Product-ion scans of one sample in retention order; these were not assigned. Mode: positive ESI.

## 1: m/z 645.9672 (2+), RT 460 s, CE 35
<10%: m/z 1259.0223,1097.7894,961.5801,872.5405,784.4921,659.9894,645.9647,637.4535,460.2837,357.3373,327.2008,314.3133,286.8844,271.4980,266.1672,265.1646,264.0009,229.6525,199.1251,134.0893,129.6801,126.5244
10-30%: m/z 313.3098,221.1381,117.0908
30-70%: m/z 177.1120
>70%: m/z 173.4614,133.0857

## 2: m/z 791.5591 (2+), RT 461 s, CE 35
<10%: m/z 1338.4519,780.6942,718.8953,383.4388,282.3426,252.1324,198.3511,168.6908,152.2576,147.3806,147.3303,146.8813
10-30%: m/z 1183.4001,1120.8663,874.1379,492.3385,381.8441,366.9896,341.3411,309.1909,221.1381,147.3703,147.3606,147.3502,147.3413
30-70%: m/z 177.1119,173.4582
>70%: m/z 133.0856

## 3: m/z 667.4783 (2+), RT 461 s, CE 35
<10%: m/z 1023.0922,956.9698,913.0421,388.4529,386.4112,345.2418,336.2308,295.7231,280.4682,257.1886,231.9913,228.1742,218.4747,213.3937,173.4182,158.2350,154.0906,147.8059
10-30%: m/z 177.1118
30-70%: m/z 173.4539
>70%: m/z 173.4633,133.0857

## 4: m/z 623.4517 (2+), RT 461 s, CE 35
<10%: m/z 170.3708,122.4399,114.3193
10-30%: m/z 1008.7380,767.4672,486.5132,418.2979,313.3100,309.1902,279.7885,264.4274,221.1384,199.1255,117.0908
30-70%: m/z 177.1120,173.4649,173.4552
>70%: m/z 133.0857

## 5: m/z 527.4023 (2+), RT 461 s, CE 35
<10%: m/z 862.5168,696.3165,474.4561,265.6894,238.8516,238.4433,235.4044,226.8264
10-30%: m/z 711.8511,707.9581,614.4586,510.4070,384.2359,339.5791,328.2050,327.2002,221.1382,199.1251,193.1435,173.4526,147.3752,147.3637,147.3539,147.3438,102.0672
30-70%: m/z 177.1118,173.4618
>70%: m/z 133.0856

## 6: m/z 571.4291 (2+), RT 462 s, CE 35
<10%: m/z 948.7194,784.4916,723.4346,696.4343,591.3589,428.7633,428.2623,383.3158,372.2317,371.2289,353.2186,341.3425,283.1745,265.1647,243.1515,229.6518,173.4668,134.0891,131.0703
10-30%: m/z 904.6912,635.3839,554.4339,199.1252,117.0907
30-70%: m/z 221.1380,177.1119,173.4574
>70%: m/z 133.0856

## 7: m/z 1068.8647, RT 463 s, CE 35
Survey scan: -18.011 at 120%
30-70%: m/z 549.2502,438.3819,371.8508,317.0217,216.0710,187.2370,182.8846,133.0856
>70%: m/z 1068.8695,594.4919,577.5187,536.7167,292.1921

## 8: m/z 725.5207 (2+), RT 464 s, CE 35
<10%: m/z 609.9482,491.3720,481.5902,427.9049,341.3415,320.0583,265.1652,225.7761,205.9163,197.5338,178.1154,164.6013,156.2253,138.9427,131.0703,125.0959
10-30%: m/z 691.5480,521.4556,509.3831,481.3519,463.3430,455.3371,427.3051,227.1277,221.1380,177.1121
>70%: m/z 173.4607,133.0857

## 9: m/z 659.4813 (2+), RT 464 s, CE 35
<10%: m/z 492.0858,213.5680,195.2492,185.7687,179.7038,174.2623,172.6416,124.1021,124.0803
10-30%: m/z 780.2364,740.4595,635.3841,420.6531,221.1386,212.1766,173.4665,117.0908
30-70%: m/z 177.1119
>70%: m/z 173.4572,133.0857

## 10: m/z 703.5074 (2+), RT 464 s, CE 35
<10%: m/z 1183.6382,662.1925,365.0060,320.1846,294.2484,259.8436,214.1798,208.3624,170.6873,169.7147,147.3751,143.2584,135.0765,134.0892
10-30%: m/z 543.4433,385.3684,341.3423,243.1523,221.1377,199.1250,184.0726,173.4551,147.3662,147.3558,147.3453
30-70%: m/z 177.1119,173.4644
>70%: m/z 133.0856

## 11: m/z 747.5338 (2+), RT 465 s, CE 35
<10%: m/z 1487.3524,598.2711,534.7429,385.3695,318.7624,273.7986,265.1647,243.1514,219.1225,175.0967,164.6895,147.3905,147.3802,147.3412,147.3311,134.0891,131.0703
10-30%: m/z 341.3407,199.1247,184.0730,173.4652,173.4555,147.3705,147.3605,147.3510
30-70%: m/z 221.1381,177.1120
>70%: m/z 133.0856

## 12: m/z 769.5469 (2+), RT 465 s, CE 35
<10%: m/z 943.5881,633.3162,529.3223,134.0891
10-30%: m/z 1300.9174,1213.8772,1168.8514,960.5928,958.6857,761.0280,549.4850,525.3759,523.4717,385.3680,341.3404,221.1382,199.1248,173.4540,147.3780,147.3684,147.3582,147.3482
30-70%: m/z 769.5508,628.5375,497.3483,177.1118,173.4631
>70%: m/z 133.0856

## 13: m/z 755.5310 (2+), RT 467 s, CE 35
<10%: m/z 698.5359,547.4703,503.3338,211.0934,173.4587
10-30%: m/z 184.0728
>70%: m/z 757.5568

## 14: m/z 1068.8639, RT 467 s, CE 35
10-30%: m/z 103.0117
30-70%: m/z 799.1434,558.0583,515.7667,333.1812,305.2368,264.9034,229.1435,211.7545,173.9953,158.0401,143.9549,136.1051,133.0856,124.9134,109.1011,104.0113,104.0072
>70%: m/z 577.5176,295.1993

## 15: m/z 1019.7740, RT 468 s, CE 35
<10%: m/z 931.6797,894.0046,815.5597,706.0239,648.7322,589.1406,237.8303,221.1391,186.0500,171.1988,171.1100,153.8699,133.0858,111.0916,109.1007,100.1121
>70%: m/z 1019.7651

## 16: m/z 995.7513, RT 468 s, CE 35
<10%: m/z 456.2720,376.2272,363.1772,339.1623,220.2616,210.0827,203.2486,111.0915
10-30%: m/z 927.7203,907.6634,787.3434,767.8184,760.1518,661.4283,620.5355,618.5164,602.5225,590.4844,576.5076,575.5049,508.3701,278.2186,277.2168,133.0856,121.1008,109.1009,107.0856
>70%: m/z 995.7508

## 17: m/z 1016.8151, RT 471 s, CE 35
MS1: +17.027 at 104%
30-70%: m/z 131.0853,125.1362,123.9134,119.9001,111.0915,109.1006,107.8889,103.9719
>70%: m/z 878.9268,629.4804,623.5094,577.5178,363.9560,362.0445,313.2738

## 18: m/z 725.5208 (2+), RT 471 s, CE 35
<10%: m/z 1300.9260,1257.9031,1124.8170,1081.7970,454.3621,383.3302,147.3543,147.3428,131.0700
10-30%: m/z 725.5222,717.5073,691.5480,690.5748,548.4747,521.4559,453.3214,385.3676,341.3413,309.1900,265.1640,227.1276,199.1254,173.4652,173.4559,147.3638
30-70%: m/z 221.1379,177.1119
>70%: m/z 133.0856

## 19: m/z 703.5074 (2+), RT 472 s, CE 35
<10%: m/z 1213.8666,1169.8533,1168.8395,1124.8193,1081.7968,1004.6169,960.5898,872.5403,695.4940,686.5129,353.2171,309.1913,283.1747,265.1649,243.1509,175.0966,173.4539,134.0889
10-30%: m/z 703.5134,385.3681,341.3409,199.1250,184.0729,173.4634,147.3554
30-70%: m/z 221.1381,177.1119
>70%: m/z 133.0856

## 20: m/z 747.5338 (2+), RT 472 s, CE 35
<10%: m/z 1125.8260,1080.7959,1004.6105,960.5962,872.5377,739.0168,397.2458,355.7926,353.2171,309.1905,283.1758,265.1644,251.6646,243.1517,147.3631,147.3534,147.3423
10-30%: m/z 1300.9280,739.5198,476.3473,341.3415,199.1249,185.0768
30-70%: m/z 221.1382,177.1120,173.4598
>70%: m/z 184.0732,133.0857

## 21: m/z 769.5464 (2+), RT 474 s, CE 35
<10%: m/z 706.8021,321.6312,309.1920,301.9630,297.3138,241.8713,227.3555,207.0744,199.1245,199.0899,169.8930,150.8396
10-30%: m/z 916.5598,769.5496,761.5350,761.0309,760.4106,648.1816,444.7735,383.1570,341.3407,284.8918,221.1381,173.4663,155.0986
30-70%: m/z 177.1119
>70%: m/z 173.4566,133.0856

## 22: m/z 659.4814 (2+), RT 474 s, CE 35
<10%: m/z 873.0958,594.1796,537.0620,495.0221,448.6040,439.3700,385.3685,359.5270,257.9100,199.1249,177.0286,160.7000,140.9404,131.0702
10-30%: m/z 931.4367,788.8383,752.4779,341.3413,221.1382,117.0908
30-70%: m/z 177.1119
>70%: m/z 173.4584,133.0857

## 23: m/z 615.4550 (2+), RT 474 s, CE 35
<10%: m/z 1125.2745,872.5450,723.4405,676.7179,635.3881,385.3694,342.3443,309.1909,299.4834,281.8376,243.1513,206.4542,203.9156,199.1249,178.1151,155.3174,142.1308,131.0704
10-30%: m/z 948.7156,740.4645,341.3416,265.1645,221.1381,173.4534,117.0908
30-70%: m/z 177.1120
>70%: m/z 173.4629,133.0856

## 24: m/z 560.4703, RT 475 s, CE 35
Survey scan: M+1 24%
30-70%: m/z 496.4699,372.0540,134.1220,89.0596,85.1076
>70%: m/z 283.2635

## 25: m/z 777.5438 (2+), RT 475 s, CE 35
<10%: m/z 762.5999,575.5029,550.4886,263.2371,147.3716,147.3502,147.3414,133.0858
10-30%: m/z 779.5672,576.5054,573.4870,490.3603,489.3571,480.3394,479.3365,228.1309,189.1119,173.4624,171.1014,170.1176,147.3608
30-70%: m/z 507.3682,481.3524
>70%: m/z 744.5849,574.4902,508.3713,482.3560,227.1277

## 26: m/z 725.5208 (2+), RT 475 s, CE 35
<10%: m/z 1208.8995,1124.8199,1081.8031,1004.6160,960.5979,916.5607,899.5429,725.5172,717.5073,717.0075,600.4105,590.8699,397.2439,355.7925,309.1906,175.0963,131.0700
10-30%: m/z 576.5038,385.3680,353.2171,341.3423,221.1381,199.1248
30-70%: m/z 685.4345,177.1118,173.4646,173.4549
>70%: m/z 133.0856

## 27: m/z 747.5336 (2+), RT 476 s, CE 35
<10%: m/z 1257.9059,1213.8781,829.5079,747.5402,676.2698,597.3846,595.3190,448.3185,420.9058,385.3675,341.3424,309.1911,229.6516,221.1383,199.1253,198.0957,186.0774,175.0966
10-30%: m/z 185.0767,177.1120,173.4586,133.0858
>70%: m/z 184.0733

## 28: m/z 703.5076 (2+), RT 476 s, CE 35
<10%: m/z 1213.8639,1080.7976,934.5168,638.5177,549.9233,406.3741,341.3417,331.0938,265.1640,232.9614,230.4862,225.3179,197.2339,184.0724,158.7782,155.6529,148.2198,131.9492,131.5326,131.0701
10-30%: m/z 695.4967,309.1910,243.1517,221.1381,199.1253
30-70%: m/z 177.1120
>70%: m/z 173.4583,133.0857

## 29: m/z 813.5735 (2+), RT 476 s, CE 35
<10%: m/z 144.8890
10-30%: m/z 1440.9114,1425.7991,1411.5204,1174.4318,805.5616,550.4927,514.3741,449.7208,399.0175,385.3683,341.3413,331.3501,318.5305,244.2576,243.1521,240.5966,221.1378,215.8529,175.0961,146.4901
30-70%: m/z 177.1119
>70%: m/z 184.0732,173.4651,173.4554

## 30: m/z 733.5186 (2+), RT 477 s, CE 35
<10%: m/z 1228.8704,1184.8362,1141.8010,1140.8192,1097.8079,1096.7898,1093.6782,1053.7670,960.5908,369.3536,309.1906,265.1646,243.1514,147.3521,134.0891,131.0700
10-30%: m/z 1273.8895,725.5056,357.3360,313.3100,283.1750,221.1380,199.1252,147.3622
30-70%: m/z 184.0731,177.1120,173.4587
>70%: m/z 133.0857

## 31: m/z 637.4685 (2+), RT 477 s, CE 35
<10%: m/z 995.0003,949.7166,872.5432,835.5057,811.4890,740.4593,696.4368,695.0858,623.9482,491.4989,353.2171,342.3457,309.1908,212.1497,177.4827,131.0702
10-30%: m/z 1037.7725,828.5159,723.4334,341.3403,265.1648,221.1383,199.1256,173.4659,117.0909
30-70%: m/z 177.1120
>70%: m/z 173.4563,133.0857

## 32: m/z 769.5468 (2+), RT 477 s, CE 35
10-30%: m/z 1354.0280,1290.6156,1215.3953,1212.8663,1210.1758,1201.4368,885.4853,769.5516,578.5213,516.6358,401.5758,390.1413,366.7188,341.3399,306.2813,219.1219,199.1254,173.4541,153.9727,147.3672,147.3476,147.3374,147.2899
30-70%: m/z 221.1382,177.1119,173.4633,147.3571
>70%: m/z 133.0857

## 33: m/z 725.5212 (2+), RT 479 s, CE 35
<10%: m/z 1136.6904,1092.6658,1080.7957,1048.6433,1023.0306,729.2061,353.2155,265.1654,243.1513,232.2939,229.6522,199.1252
10-30%: m/z 1168.8539,1081.7958,960.5875,828.5212,725.5206,717.5087,576.5077,385.3679,341.3417,309.1899,131.0703
30-70%: m/z 685.4355,221.1381,177.1119
>70%: m/z 173.4606,133.0857

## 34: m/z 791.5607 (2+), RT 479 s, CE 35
<10%: m/z 1168.8463,783.5514,774.5652,660.8670,513.3541,464.3016,397.2427,353.2172,309.1900,268.9566,256.1003,243.1513,199.1900,197.3755,194.4679,178.1161,176.1825,175.0962,161.1173,159.1834,134.0890
10-30%: m/z 385.3664,341.3407,221.1382,199.1251
30-70%: m/z 177.1120
>70%: m/z 173.4611,133.0857

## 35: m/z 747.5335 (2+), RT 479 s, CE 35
<10%: m/z 353.2182,341.3424,221.1385,177.1121,173.4638,173.4543,147.3604,147.3512
10-30%: m/z 185.0766,133.0857
>70%: m/z 184.0733

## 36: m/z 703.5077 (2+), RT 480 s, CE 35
<10%: m/z 1277.8151,1212.8768,1125.8348,1124.8230,637.4500,342.3447,283.1747,265.1643,264.8812,242.7804,208.6559,184.0725,178.1159,134.0891,128.5726
10-30%: m/z 385.3693,341.3415,309.1908,221.1384,173.4662
30-70%: m/z 703.5129,177.1120,173.4566
>70%: m/z 133.0857

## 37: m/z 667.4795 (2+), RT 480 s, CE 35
<10%: m/z 1004.6247,659.4628,589.9324,564.2159,519.5808,442.2160,414.4028,360.8628,331.9680,284.6513,199.1254,192.0994,166.0576,144.7322,139.7451,134.0889,133.1565,132.1626,121.3610,121.2427,120.0549
10-30%: m/z 667.4747,313.3096,221.1380
30-70%: m/z 177.1120
>70%: m/z 173.4603,133.0857

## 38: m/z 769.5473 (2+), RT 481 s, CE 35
10-30%: m/z 1301.9360,1122.4149,1092.6565,1048.6447,1028.0248,1004.6161,916.5597,833.7070,808.9548,769.5483,734.5984,710.5227,596.0544,578.5223,562.4641,470.3574,461.2937,341.3419,309.1916,283.1745,265.1642,184.0731,131.0702
30-70%: m/z 221.1384,177.1121,173.4657
>70%: m/z 173.4560,133.0857

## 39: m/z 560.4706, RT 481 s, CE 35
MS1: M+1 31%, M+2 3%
30-70%: m/z 499.1773,469.1042,255.2097,119.0068,74.1011
>70%: m/z 543.4112,369.3519,329.2144,283.2629

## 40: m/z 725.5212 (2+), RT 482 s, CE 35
<10%: m/z 1336.3319,1248.7715,1169.8379,894.3506,805.4546,783.4658,717.5053,577.5087,549.4887,445.9901,362.6952,341.3413,339.2908,283.8116,199.1250
10-30%: m/z 575.5025,453.3209,426.2937,425.2893,340.2931,312.2614,311.2579,221.1380,177.1119
30-70%: m/z 454.3250
>70%: m/z 576.5063,173.4584,133.0857

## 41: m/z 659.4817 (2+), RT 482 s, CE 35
<10%: m/z 596.9086,439.7905,317.7863,288.7743,281.6497,267.7668,261.7477,236.4419,134.0892
10-30%: m/z 1080.7931,992.7407,946.8279,822.5043,811.4962,784.4867,651.4692,642.4874,488.1271,353.2155,341.3413,309.1898,239.4409,221.1386,117.0908
30-70%: m/z 177.1120,173.4541
>70%: m/z 173.4633,133.0857

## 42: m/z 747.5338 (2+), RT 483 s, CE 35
<10%: m/z 1493.0940,1434.9276,1213.8843,1080.7996,872.5458,730.5414,535.9359,477.3594,397.2411,385.3700,361.0246,341.3423,265.1653,199.1254,175.0963,173.4647,147.3883,147.3694,147.3495,147.3400,131.0699
10-30%: m/z 221.1385,185.0768,177.1121,173.4557,147.3589
30-70%: m/z 133.0858
>70%: m/z 184.0733

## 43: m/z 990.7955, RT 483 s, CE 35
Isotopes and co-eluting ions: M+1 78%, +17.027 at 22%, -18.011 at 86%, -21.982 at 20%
10-30%: m/z 783.6877,133.1009
30-70%: m/z 893.7213,877.7253,676.7257,629.4783,617.5132,615.4996,601.5179,575.5031,533.4203,339.2893,293.2112,277.2164,275.2000,261.2211,254.3178,217.1951,163.1475,151.1115,135.1164,133.0855,121.1010,109.1009,107.0854
>70%: m/z 990.7857,599.5040,493.3896

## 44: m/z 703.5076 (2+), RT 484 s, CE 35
<10%: m/z 185.4237,147.3894,147.3794,134.0887
10-30%: m/z 1347.4431,971.8037,872.5371,575.2404,567.2471,566.7897,341.3414,294.2219,240.8304,238.2415,147.3697,147.3494,147.3407,131.0702
30-70%: m/z 703.5162,221.1384,177.1120,173.4656,173.4560,147.3596
>70%: m/z 133.0858

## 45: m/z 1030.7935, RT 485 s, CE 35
<10%: m/z 771.9446,693.8964,614.7383,601.5219,575.5028,533.2213,309.1792,297.8628,279.8116,152.1637,122.0530,119.9831,109.1012,102.8682
10-30%: m/z 1012.7856,942.7064
>70%: m/z 1030.7935

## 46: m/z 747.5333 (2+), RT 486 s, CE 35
<10%: m/z 405.6106,192.0825,170.7202,127.7974
10-30%: m/z 1004.6106,960.5842,902.7618,747.5408,739.5184,397.2454,387.1295,353.2155,341.3412,221.1383,219.1244
30-70%: m/z 184.0733,177.1119,173.4660
>70%: m/z 173.4564,133.0858

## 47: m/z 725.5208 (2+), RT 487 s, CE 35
<10%: m/z 1212.8794,1169.8488,1168.8417,1125.8240,1036.7751,916.5706,427.3058,353.2175,311.2578,124.0807
10-30%: m/z 725.5246,577.5092,575.5042,455.3375,454.3265,425.2906,385.3688,341.3421,221.1386,199.1255,199.0967
30-70%: m/z 549.4883,453.3228,426.2943,177.1124
>70%: m/z 576.5076,173.4605,133.0860

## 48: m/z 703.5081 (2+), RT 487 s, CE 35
<10%: m/z 1129.7485,1124.8090,1081.8057,1005.6184,960.6010,855.5170,695.4890,694.9926,397.2416,353.2181,251.6645,243.1516,229.6507,207.6385,199.1250,184.0734,175.0960
10-30%: m/z 872.5427,686.5129,385.3692,341.3418,309.1916,265.1642,131.0704
30-70%: m/z 221.1383,177.1120,173.4612
>70%: m/z 133.0857

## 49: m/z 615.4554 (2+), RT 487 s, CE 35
<10%: m/z 1080.7855,1007.3461,902.1258,873.5569,872.5487,786.1696,743.5817,607.4436,443.6281,385.3678,383.2747,356.2950,353.2173,341.3438,220.8412,199.6274,199.1255
10-30%: m/z 740.4651,178.1152,175.0963,173.4532,134.0892,131.0702,117.0908
30-70%: m/z 221.1385,177.1121
>70%: m/z 173.4624,133.0858

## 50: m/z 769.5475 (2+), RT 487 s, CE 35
<10%: m/z 869.2948,761.0348,550.4893,521.4518,497.3867,494.9352,369.8186,309.1906,251.6642,175.0960,147.3482
10-30%: m/z 1213.8723,1005.6201,960.5941,769.5446,734.6049,578.5228,549.4868,534.4239,341.3412,265.1652,229.6515,147.3689,147.3586
30-70%: m/z 221.1382,177.1120,173.4626
>70%: m/z 133.0857

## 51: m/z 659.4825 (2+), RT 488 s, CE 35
<10%: m/z 1294.8007,992.7407,872.5325,767.4594,740.4618,724.3126,642.4889,525.3279,422.5544,397.2421,353.5860,353.2162,265.1644,264.5239,199.1255,178.1156,134.0893
10-30%: m/z 960.5912,828.5144,385.3673,341.3418,309.1906,221.1383,117.0909
30-70%: m/z 177.1120,173.4651,173.4556
>70%: m/z 133.0858

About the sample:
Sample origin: Homo sapiens
Instrument: Obitrap ID-X Tribrid
Decomposition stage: Fresh
Clinical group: deceased body donor
Method: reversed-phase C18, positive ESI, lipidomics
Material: tibial bone
Time: 2-10 days (fresh, pre-placement)
Title: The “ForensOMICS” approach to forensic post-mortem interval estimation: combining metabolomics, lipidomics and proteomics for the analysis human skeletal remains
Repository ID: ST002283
